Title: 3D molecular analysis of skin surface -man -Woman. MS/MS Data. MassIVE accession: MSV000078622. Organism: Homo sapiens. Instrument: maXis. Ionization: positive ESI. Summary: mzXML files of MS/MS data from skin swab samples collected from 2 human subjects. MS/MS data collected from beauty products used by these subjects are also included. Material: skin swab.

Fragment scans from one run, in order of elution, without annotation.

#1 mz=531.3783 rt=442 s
{"mass": [227.181, 235.085, 251.186, 265.034, 273.171, 333.925, 367.209, 369.237, 397.201, 399.127, 424.190, 451.317, 529.349, 531.386], "I": [12, 13, 16, 14, 13, 14, 10, 13, 12, 16, 13, 10, 18, 100]}

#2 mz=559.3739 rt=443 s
{"mass": [186.184, 222.867, 253.206, 273.141, 283.206, 283.263, 299.129, 383.243, 421.170, 427.208, 481.235, 556.383, 557.393, 559.375], "I": [41, 63, 53, 65, 40, 48, 41, 44, 46, 45, 38, 52, 37, 100]}

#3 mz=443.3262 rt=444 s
{"mass": [85.878, 100.864, 133.104, 224.838, 237.216, 273.822, 304.211, 344.656, 395.239, 397.212, 416.859, 423.514, 425.884, 443.332], "I": [6, 7, 6, 7, 7, 6, 7, 7, 8, 7, 6, 8, 8, 100]}

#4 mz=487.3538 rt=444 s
{"mass": [88.872, 305.187, 308.108, 378.113, 381.243, 386.250, 391.863, 395.164, 450.345, 484.725, 485.102, 485.133, 485.308, 487.355], "I": [7, 5, 11, 4, 6, 5, 5, 4, 6, 7, 5, 3, 9, 100]}

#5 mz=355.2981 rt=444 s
{"mass": [179.177, 218.226, 243.027, 253.282, 283.088, 288.918, 313.295, 314.284, 331.288, 331.312, 332.299, 346.143, 353.259, 353.293], "I": [100, 71, 85, 76, 76, 60, 95, 65, 78, 71, 96, 73, 73, 60]}

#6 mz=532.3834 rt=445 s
{"mass": [158.966, 233.121, 235.121, 275.194, 290.154, 330.917, 471.247, 488.849, 493.525, 513.808, 515.795, 529.326, 530.356, 532.386], "I": [65, 55, 56, 62, 55, 49, 76, 52, 49, 48, 58, 53, 57, 100]}

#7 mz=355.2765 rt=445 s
{"mass": [111.066, 203.123, 242.950, 252.017, 260.136, 288.932, 293.818, 295.222, 302.779, 305.215, 311.273, 314.295, 340.001, 353.286], "I": [72, 90, 95, 59, 69, 83, 88, 67, 57, 66, 100, 88, 95, 59]}

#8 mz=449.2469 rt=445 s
{"mass": [235.134, 336.783, 345.000, 349.253, 352.437, 360.248, 362.886, 369.298, 370.298, 371.295, 397.312, 415.305, 434.309, 449.252], "I": [11, 10, 8, 9, 9, 10, 13, 100, 32, 7, 7, 9, 11, 15]}

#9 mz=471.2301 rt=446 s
{"mass": [107.088, 120.844, 142.937, 229.926, 298.266, 315.775, 341.673, 349.179, 367.291, 395.145, 443.441, 453.367, 469.575, 471.235], "I": [4, 4, 7, 4, 5, 4, 5, 5, 5, 4, 4, 4, 4, 100]}

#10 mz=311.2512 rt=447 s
{"mass": [144.091, 149.082, 158.999, 250.884, 265.051, 266.865, 309.135, 309.202], "I": [74, 65, 70, 70, 70, 87, 100, 78]}

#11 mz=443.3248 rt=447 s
{"mass": [76.023, 288.932, 295.800, 347.316, 379.889, 379.927, 388.126, 398.154, 401.210, 418.853, 436.927, 441.305, 441.411], "I": [100, 58, 51, 58, 56, 28, 53, 82, 68, 42, 18, 54, 39]}

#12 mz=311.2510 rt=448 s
{"mass": [111.079, 176.906, 185.122, 197.114, 216.809, 227.950, 237.115, 242.906, 270.840, 272.878, 292.152, 309.127, 309.234, 311.251], "I": [10, 12, 12, 10, 12, 13, 9, 17, 9, 15, 14, 19, 8, 100]}

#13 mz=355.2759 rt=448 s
{"mass": [167.814, 177.906, 181.007, 217.028, 270.984, 283.843, 288.919, 295.283, 313.294, 331.299, 332.317, 333.318, 353.256, 353.281], "I": [77, 74, 49, 68, 62, 65, 77, 68, 63, 51, 62, 49, 100, 69]}

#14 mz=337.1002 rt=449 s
{"mass": [168.885, 252.877, 294.227, 301.299, 308.867, 319.062, 321.278, 335.191, 337.103], "I": [28, 20, 21, 16, 13, 12, 20, 23, 100]}

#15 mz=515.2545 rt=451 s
{"mass": [133.088, 170.875, 225.851, 253.257, 279.194, 309.143, 368.721, 412.308, 449.285, 450.810, 481.108, 482.311, 482.803, 515.260], "I": [8, 7, 6, 6, 7, 8, 8, 11, 8, 7, 8, 8, 7, 100]}

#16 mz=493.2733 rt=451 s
{"mass": [211.137, 222.086, 277.142, 285.700, 335.261, 357.194, 413.319, 414.326, 416.812, 425.273, 448.864, 460.306, 490.964, 491.323], "I": [13, 13, 13, 13, 15, 12, 100, 43, 11, 11, 16, 16, 12, 13]}

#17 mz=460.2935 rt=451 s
{"mass": [109.064, 188.101, 221.129, 225.050, 237.149, 259.003, 265.161, 272.931, 300.201, 383.302, 430.229, 449.315, 458.324, 460.298], "I": [11, 11, 11, 9, 8, 10, 9, 8, 8, 9, 9, 9, 11, 100]}

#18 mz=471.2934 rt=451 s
{"mass": [195.116, 228.040, 261.228, 285.273, 287.887, 329.297, 385.890, 391.174, 391.339, 392.342, 393.349, 469.014, 469.242, 469.287], "I": [15, 11, 19, 17, 10, 15, 18, 17, 100, 21, 18, 11, 11, 15]}

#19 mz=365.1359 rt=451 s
{"mass": [103.113, 132.100, 182.975, 226.953, 227.962, 345.924, 360.278, 365.137], "I": [5, 10, 3, 10, 7, 11, 6, 100]}

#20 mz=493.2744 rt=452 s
{"mass": [181.081, 220.928, 323.249, 356.908, 376.868, 383.953, 401.927, 413.322, 414.329, 415.327, 417.062, 431.332, 460.310, 489.372], "I": [20, 24, 25, 26, 24, 24, 29, 100, 66, 33, 15, 18, 46, 28]}

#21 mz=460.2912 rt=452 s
{"mass": [136.966, 282.282, 339.329, 340.331, 396.772, 439.860, 441.309, 457.307, 457.830, 457.903, 458.308, 458.343, 458.387, 460.298], "I": [11, 10, 8, 6, 15, 7, 8, 12, 11, 6, 10, 14, 8, 100]}

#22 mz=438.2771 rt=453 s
{"mass": [132.986, 183.063, 203.185, 239.148, 298.152, 354.135, 370.148, 397.198, 398.203, 402.310, 409.302, 415.259, 427.307, 435.791], "I": [92, 100, 77, 69, 69, 87, 85, 65, 69, 65, 87, 63, 88, 85]}

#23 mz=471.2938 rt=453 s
{"mass": [195.113, 210.120, 269.234, 301.122, 303.212, 351.298, 391.341, 392.335, 395.172, 409.186, 438.804, 439.267, 469.251, 469.781], "I": [39, 45, 50, 40, 59, 40, 100, 42, 37, 40, 54, 41, 42, 38]}

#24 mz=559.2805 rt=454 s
{"mass": [127.113, 288.922, 330.891, 352.803, 354.146, 367.187, 421.672, 439.338, 456.342, 491.864, 516.238, 529.807, 557.505, 559.287], "I": [11, 10, 15, 13, 11, 11, 12, 10, 12, 10, 11, 12, 11, 100]}

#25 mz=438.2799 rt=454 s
{"mass": [151.115, 202.893, 227.142, 253.203, 328.936, 329.224, 329.694, 353.225, 397.198, 416.213, 421.341, 427.290, 435.978, 438.286], "I": [29, 26, 22, 27, 24, 25, 33, 22, 25, 23, 22, 24, 23, 100]}

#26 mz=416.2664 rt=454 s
{"mass": [177.110, 217.166, 233.178, 235.146, 299.270, 307.165, 317.273, 318.753, 348.866, 352.276, 375.209, 405.286, 405.783, 414.419], "I": [45, 76, 51, 52, 45, 59, 68, 54, 58, 73, 56, 51, 56, 100]}

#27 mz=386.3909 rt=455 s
{"mass": [123.118, 156.031, 270.104, 270.202, 324.356, 338.371, 341.140, 343.168, 352.340, 362.799, 368.397, 369.396, 384.319, 386.395], "I": [21, 14, 14, 17, 14, 27, 12, 15, 19, 14, 24, 12, 16, 100]}

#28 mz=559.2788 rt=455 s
{"mass": [212.989, 219.036, 233.114, 259.196, 283.182, 318.845, 424.264, 438.180, 467.386, 509.158, 515.361, 533.961, 551.137, 559.285], "I": [15, 13, 16, 16, 14, 15, 14, 17, 13, 13, 14, 21, 16, 100]}

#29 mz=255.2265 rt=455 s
{"mass": [107.086, 135.118, 139.106, 154.132, 195.213, 219.136, 219.212, 237.186, 237.220, 238.220, 241.033, 253.184], "I": [37, 25, 29, 38, 30, 27, 47, 19, 100, 36, 54, 28]}

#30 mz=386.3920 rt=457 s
{"mass": [130.049, 273.167, 320.867, 338.377, 339.388, 350.381, 354.424, 357.672, 360.225, 363.758, 369.401, 370.275, 370.397, 384.148], "I": [82, 82, 80, 100, 75, 71, 69, 91, 89, 82, 78, 82, 67, 71]}

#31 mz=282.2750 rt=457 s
{"mass": [103.075, 109.109, 128.111, 192.188, 226.204, 240.054, 241.126, 245.229, 261.241, 265.255, 266.257, 267.255, 282.279], "I": [30, 39, 36, 16, 20, 22, 29, 36, 34, 49, 33, 18, 100]}

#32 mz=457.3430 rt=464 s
{"mass": [159.944, 283.260, 352.377, 354.829, 381.026, 386.301, 391.273, 409.726, 422.982, 432.188, 437.372, 438.459, 455.348, 457.349], "I": [4, 4, 5, 4, 3, 5, 4, 4, 4, 4, 4, 4, 3, 100]}

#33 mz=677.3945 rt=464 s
{"mass": [288.932, 423.248, 540.901, 580.460, 640.850, 651.018, 652.740, 655.209, 659.879, 673.895, 674.932, 675.428, 675.627, 677.403], "I": [24, 24, 25, 33, 30, 24, 28, 29, 25, 29, 31, 25, 24, 100]}

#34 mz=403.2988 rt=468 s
{"mass": [109.099, 170.943, 171.137, 172.137, 175.027, 194.971, 239.235, 255.228, 283.256, 358.294, 359.293, 361.662, 363.288, 401.373], "I": [9, 7, 100, 8, 11, 6, 8, 9, 8, 9, 5, 7, 8, 9]}

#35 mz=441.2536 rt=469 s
{"mass": [116.057, 151.091, 212.122, 228.124, 230.149, 269.783, 285.179, 373.245, 383.302, 439.135, 439.281, 441.259], "I": [31, 25, 30, 30, 21, 32, 42, 20, 22, 17, 12, 100]}

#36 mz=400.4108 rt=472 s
{"mass": [108.966, 135.083, 213.818, 245.724, 272.970, 291.716, 308.982, 331.217, 338.377, 353.394, 382.404, 398.133, 400.416], "I": [13, 14, 2, 21, 17, 11, 2, 12, 15, 10, 25, 10, 100]}

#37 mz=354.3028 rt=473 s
{"mass": [97.049, 101.042, 113.074, 127.057, 127.092, 129.079, 146.840, 153.165, 293.268, 295.289, 311.285, 313.287, 331.303, 332.301], "I": [31, 34, 26, 26, 25, 38, 34, 21, 25, 53, 23, 76, 100, 35]}

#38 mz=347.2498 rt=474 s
{"mass": [173.117, 179.933, 183.233, 206.775, 265.216, 281.891, 325.257, 342.991, 345.073, 345.236, 347.254], "I": [13, 2, 3, 16, 22, 18, 23, 12, 16, 15, 100]}

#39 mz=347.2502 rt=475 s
{"mass": [236.135, 242.844, 320.286, 330.200, 345.206, 345.236, 347.251], "I": [23, 34, 12, 18, 18, 56, 100]}

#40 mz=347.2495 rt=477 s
{"mass": [234.201, 235.124, 256.935, 258.888, 284.863, 291.159, 305.247, 320.864, 345.151, 345.255], "I": [72, 96, 96, 11, 72, 11, 100, 60, 87, 96]}

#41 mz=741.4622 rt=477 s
{"mass": [158.963, 261.067, 340.115, 382.305, 408.253, 470.826, 608.876, 672.444, 672.919, 675.470, 716.732, 717.756, 739.882, 741.473], "I": [44, 35, 30, 38, 30, 34, 34, 34, 35, 30, 38, 47, 31, 100]}

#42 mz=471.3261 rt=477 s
{"mass": [140.969, 243.912, 252.096, 268.963, 368.068, 415.804, 429.717, 471.321], "I": [58, 37, 59, 59, 65, 55, 7, 100]}

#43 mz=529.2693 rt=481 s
{"mass": [142.942, 189.165, 215.027, 259.923, 326.198, 341.279, 357.363, 423.350, 447.212, 486.366, 505.549, 526.299, 527.235, 527.313], "I": [92, 98, 63, 78, 67, 63, 65, 92, 71, 90, 65, 100, 57, 63]}

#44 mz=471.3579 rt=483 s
{"mass": [128.948, 168.952, 223.009, 268.852, 395.200, 401.273, 413.258, 454.048, 469.186, 471.362], "I": [8, 7, 7, 7, 1, 7, 7, 7, 3, 100]}

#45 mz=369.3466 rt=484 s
{"mass": [119.089, 135.121, 147.116, 148.123, 161.134, 175.149, 203.179, 216.184, 257.235, 259.243, 286.279, 326.784, 367.282, 369.351], "I": [12, 10, 11, 11, 11, 10, 9, 9, 9, 9, 10, 10, 10, 100]}

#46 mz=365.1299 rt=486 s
{"mass": [82.900, 158.968, 226.949, 243.098, 271.341, 321.095, 360.187, 360.331, 362.131, 362.226, 363.208, 365.133], "I": [7, 4, 12, 9, 7, 7, 4, 4, 4, 4, 7, 100]}

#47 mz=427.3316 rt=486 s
{"mass": [113.093, 216.088, 226.958, 324.320, 357.137, 361.310, 382.231, 382.464, 407.340, 409.419, 425.287, 425.338, 425.785, 427.334], "I": [10, 8, 8, 6, 11, 8, 10, 6, 9, 8, 10, 6, 7, 100]}

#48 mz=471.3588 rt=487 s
{"mass": [247.954, 301.081, 313.272, 334.172, 336.932, 351.200, 351.689, 406.320, 407.287, 429.217, 444.971, 445.967, 465.442, 471.365], "I": [21, 30, 24, 25, 26, 34, 11, 14, 14, 12, 27, 14, 35, 100]}

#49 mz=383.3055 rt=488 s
{"mass": [147.008, 148.989, 185.916, 270.968, 301.195, 338.344, 345.229, 363.325, 364.290, 368.393, 374.942, 375.775, 376.026, 381.297], "I": [40, 56, 88, 78, 70, 28, 62, 90, 32, 100, 50, 26, 22, 80]}

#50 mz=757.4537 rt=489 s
{"mass": [226.973, 286.111, 401.337, 559.077, 614.789, 691.409, 710.347, 713.453, 713.932, 723.430, 739.397, 755.310, 755.478, 757.463], "I": [9, 10, 10, 11, 10, 9, 12, 12, 9, 9, 13, 20, 24, 100]}

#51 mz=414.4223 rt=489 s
{"mass": [109.107, 149.062, 224.889, 235.124, 239.109, 247.124, 301.147, 329.030, 352.385, 378.400, 396.415, 397.431, 412.179, 414.428], "I": [20, 19, 16, 20, 12, 15, 18, 17, 15, 13, 26, 14, 16, 100]}

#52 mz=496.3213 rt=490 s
{"mass": [226.946, 273.191, 291.907, 339.216, 362.928, 426.337, 430.914, 485.015, 485.331, 485.857, 491.718, 493.844, 494.371, 494.565], "I": [97, 56, 45, 36, 100, 58, 78, 57, 38, 51, 38, 56, 76, 69]}

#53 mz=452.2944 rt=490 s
{"mass": [161.923, 351.921, 377.213, 381.292, 383.298, 420.056, 435.396, 441.310, 441.813, 449.699, 449.771, 449.826, 450.062, 452.301], "I": [4, 3, 4, 9, 4, 3, 4, 11, 6, 5, 6, 6, 4, 100]}

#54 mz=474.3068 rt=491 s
{"mass": [91.976, 204.925, 229.096, 265.171, 372.265, 422.781, 427.846, 434.782, 435.260, 464.053, 464.323, 471.330, 471.932, 472.339], "I": [60, 65, 27, 75, 91, 45, 100, 56, 69, 22, 93, 69, 29, 51]}

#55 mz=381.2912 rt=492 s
{"mass": [99.041, 147.187, 186.079, 261.882, 278.181, 317.216, 321.924, 341.327, 363.292, 365.130, 379.125, 379.167, 379.241], "I": [68, 59, 10, 75, 39, 63, 39, 51, 41, 51, 71, 100, 56]}

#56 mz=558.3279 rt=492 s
{"mass": [226.956, 264.264, 288.922, 301.207, 330.164, 446.868, 524.812, 537.527, 539.819, 548.347, 555.342, 555.553, 555.848, 556.379], "I": [38, 33, 32, 28, 32, 35, 51, 43, 42, 30, 54, 39, 100, 46]}

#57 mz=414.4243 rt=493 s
{"mass": [121.967, 205.801, 226.225, 270.837, 288.935, 313.029, 326.227, 366.409, 367.419, 377.758, 383.438, 396.418, 397.436, 414.429], "I": [10, 13, 10, 16, 11, 10, 13, 13, 9, 12, 9, 22, 11, 100]}

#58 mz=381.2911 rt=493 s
{"mass": [131.915, 145.848, 147.942, 215.181, 244.967, 289.965, 303.049, 329.264, 333.311, 366.409, 368.389, 377.874, 381.295], "I": [19, 9, 10, 5, 14, 14, 11, 17, 8, 13, 10, 6, 100]}

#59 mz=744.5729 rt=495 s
{"mass": [153.126, 226.950, 381.301, 419.223, 608.875, 634.175, 698.424, 711.450, 724.897, 741.493, 742.032, 742.114, 742.739, 743.057], "I": [70, 94, 70, 66, 66, 72, 75, 83, 70, 72, 100, 70, 94, 78]}

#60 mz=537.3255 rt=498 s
{"mass": [184.180, 200.955, 247.312, 296.149, 311.291, 338.117, 398.908, 410.298, 425.745, 524.966, 526.860, 534.859, 535.354, 537.331], "I": [10, 9, 11, 11, 16, 9, 10, 13, 9, 9, 12, 20, 13, 100]}

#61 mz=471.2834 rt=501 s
{"mass": [134.017, 199.004, 226.949, 305.152, 311.299, 336.921, 337.096, 353.214, 391.075, 400.898, 412.275, 437.283, 468.803, 469.259], "I": [69, 52, 55, 58, 68, 56, 58, 73, 60, 42, 39, 60, 100, 89]}

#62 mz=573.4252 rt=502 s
{"mass": [208.160, 220.256, 310.983, 319.112, 341.371, 471.085, 485.918, 490.496, 537.332, 539.353, 554.473, 569.007, 571.502, 573.434], "I": [3, 3, 2, 3, 3, 2, 3, 2, 4, 3, 2, 3, 3, 100]}

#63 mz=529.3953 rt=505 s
{"mass": [79.035, 158.956, 184.886, 196.196, 226.953, 251.133, 261.186, 290.280, 332.653, 442.351, 465.795, 479.995, 526.358, 527.701], "I": [100, 58, 73, 65, 82, 100, 84, 53, 75, 60, 64, 53, 84, 80]}

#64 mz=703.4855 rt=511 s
{"mass": [226.950, 243.126, 362.922, 365.194, 430.913, 534.094, 538.889, 566.871, 610.034, 610.654, 700.105, 700.466, 700.550, 703.491], "I": [33, 10, 13, 13, 26, 10, 12, 12, 10, 11, 14, 10, 10, 100]}

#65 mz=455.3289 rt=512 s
{"mass": [181.170, 184.975, 187.828, 216.761, 220.082, 231.085, 283.902, 375.343, 387.239, 390.906, 413.274, 449.036, 453.212, 455.331], "I": [13, 14, 14, 9, 14, 13, 9, 9, 12, 8, 10, 10, 9, 100]}

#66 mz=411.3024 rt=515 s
{"mass": [255.021, 266.017, 298.789, 341.239, 352.377, 392.321, 396.400, 409.444, 411.307], "I": [25, 27, 7, 8, 13, 28, 28, 8, 100]}

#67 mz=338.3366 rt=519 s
{"mass": [107.092, 111.083, 158.961, 159.104, 163.146, 177.171, 198.183, 207.211, 269.277, 279.936, 303.303, 321.317, 322.319, 338.340], "I": [20, 15, 18, 18, 17, 28, 21, 14, 14, 18, 33, 33, 35, 100]}

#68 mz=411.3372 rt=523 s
{"mass": [196.171, 270.984, 273.938, 279.237, 343.120, 366.397, 392.904, 407.898, 409.206, 411.343], "I": [9, 7, 8, 5, 9, 11, 9, 17, 11, 100]}

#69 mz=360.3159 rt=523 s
{"mass": [158.958, 220.094, 226.951, 266.131, 268.278, 314.771, 323.249], "I": [64, 20, 54, 100, 73, 9, 48]}

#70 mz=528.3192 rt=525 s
{"mass": [184.891, 252.266, 291.152, 392.936, 420.888, 456.830, 463.075, 491.232, 519.330, 522.370, 525.269, 525.350, 525.582, 526.319], "I": [56, 55, 89, 69, 71, 62, 73, 73, 96, 75, 62, 100, 91, 95]}

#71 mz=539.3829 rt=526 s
{"mass": [200.951, 268.960, 305.181, 336.933, 358.799, 360.320, 404.914, 430.919, 502.373, 523.390, 530.664, 536.822, 537.873, 539.388], "I": [46, 44, 70, 43, 53, 47, 39, 46, 43, 49, 41, 76, 59, 100]}

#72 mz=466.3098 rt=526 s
{"mass": [158.969, 276.133, 351.877, 416.397, 426.160, 455.326, 463.829, 463.933, 464.748], "I": [48, 84, 36, 7, 33, 65, 100, 62, 77]}

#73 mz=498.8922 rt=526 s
{"mass": [111.060, 158.964, 182.988, 209.014, 226.953, 227.956, 294.938, 362.923, 363.936, 365.119, 387.773, 388.840, 467.270, 496.310], "I": [23, 37, 18, 18, 100, 18, 10, 19, 17, 14, 13, 17, 21, 19]}

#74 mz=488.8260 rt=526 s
{"mass": [137.092, 150.893, 172.113, 172.955, 218.912, 226.954, 234.115, 352.897, 361.208, 420.876, 421.922, 486.362, 487.315, 488.832], "I": [21, 19, 20, 18, 21, 30, 20, 19, 15, 15, 15, 23, 19, 100]}

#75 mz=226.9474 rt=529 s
{"mass": [103.055, 106.067, 158.964, 186.984, 211.184, 225.128], "I": [26, 15, 100, 23, 23, 29]}

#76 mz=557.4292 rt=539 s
{"mass": [120.970, 158.961, 163.082, 226.949, 264.128, 362.847, 362.916, 422.883, 434.889, 462.262, 488.756, 528.570, 538.653, 547.805], "I": [70, 100, 84, 65, 68, 61, 65, 83, 70, 67, 74, 63, 100, 79]}

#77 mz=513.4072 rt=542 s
{"mass": [226.945, 242.926, 243.940, 306.889, 310.923, 324.866, 379.268, 413.922, 430.923, 431.010, 446.897, 447.907, 478.340, 513.413], "I": [21, 31, 22, 21, 18, 22, 22, 18, 18, 20, 18, 19, 24, 100]}

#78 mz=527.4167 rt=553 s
{"mass": [87.968, 176.816, 254.757, 254.792, 305.382, 320.865, 321.156, 321.860, 321.887, 323.153, 336.917, 389.943, 505.168, 511.806], "I": [92, 58, 56, 56, 80, 58, 56, 80, 56, 100, 78, 81, 85, 71]}

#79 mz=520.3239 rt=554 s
{"mass": [178.086, 184.923, 226.946, 247.121, 290.330, 404.921, 430.914, 453.179, 454.922, 474.581, 505.445, 517.363, 518.346, 520.326], "I": [21, 26, 23, 27, 15, 18, 24, 17, 15, 18, 17, 36, 28, 100]}

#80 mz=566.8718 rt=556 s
{"mass": [158.962, 226.949, 235.140, 294.946, 296.286, 362.929, 413.323, 430.782, 430.913, 431.919, 552.507, 564.361, 564.842, 565.339], "I": [42, 37, 19, 20, 18, 58, 17, 24, 100, 17, 19, 32, 42, 17]}

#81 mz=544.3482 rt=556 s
{"mass": [134.998, 263.129, 264.134, 352.818, 360.225, 422.949, 472.884, 489.915, 508.256, 512.929, 541.410, 542.342, 542.842, 544.355], "I": [32, 38, 38, 40, 36, 36, 35, 33, 36, 30, 33, 66, 71, 100]}

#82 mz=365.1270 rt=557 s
{"mass": [158.965, 166.027, 184.889, 226.949, 243.083, 252.871, 279.780, 338.322, 344.760, 360.940, 363.159, 363.238], "I": [61, 16, 30, 100, 13, 22, 18, 29, 20, 4, 23, 24]}

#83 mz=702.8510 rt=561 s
{"mass": [158.966, 226.951, 235.133, 294.930, 362.924, 365.129, 430.913, 498.901, 566.887, 567.887, 634.882, 658.074, 658.411, 700.785], "I": [31, 100, 14, 14, 18, 19, 36, 17, 52, 17, 14, 14, 15, 14]}

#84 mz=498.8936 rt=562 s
{"mass": [129.014, 156.945, 156.987, 158.965, 226.953, 227.950, 251.897, 294.933, 305.180, 354.798, 362.926, 431.931, 496.771, 497.383], "I": [9, 10, 9, 18, 100, 9, 8, 16, 11, 8, 19, 8, 9, 10]}

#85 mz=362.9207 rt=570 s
{"mass": [90.977, 155.197, 158.965, 204.856, 226.951, 227.956, 228.957, 242.187, 289.179, 310.376, 360.100, 360.331, 360.924, 361.140], "I": [8, 15, 19, 9, 100, 9, 10, 7, 12, 11, 11, 8, 8, 8]}

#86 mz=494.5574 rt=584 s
{"mass": [226.952, 239.071, 268.301, 270.315, 294.942, 298.331, 310.103, 357.243, 362.931, 373.864, 458.299, 471.802, 492.764], "I": [100, 33, 26, 40, 24, 12, 28, 19, 19, 15, 24, 27, 6]}

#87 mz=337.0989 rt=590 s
{"mass": [156.168, 180.153, 200.025, 226.941, 313.794, 313.818, 323.897, 335.150, 335.193, 337.100], "I": [4, 10, 10, 3, 8, 8, 6, 9, 12, 100]}

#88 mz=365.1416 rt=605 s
{"mass": [120.096, 135.118, 220.922, 226.947, 232.941, 272.874, 280.022, 314.930, 338.358, 363.253, 365.137], "I": [25, 51, 25, 35, 35, 39, 19, 25, 35, 28, 100]}
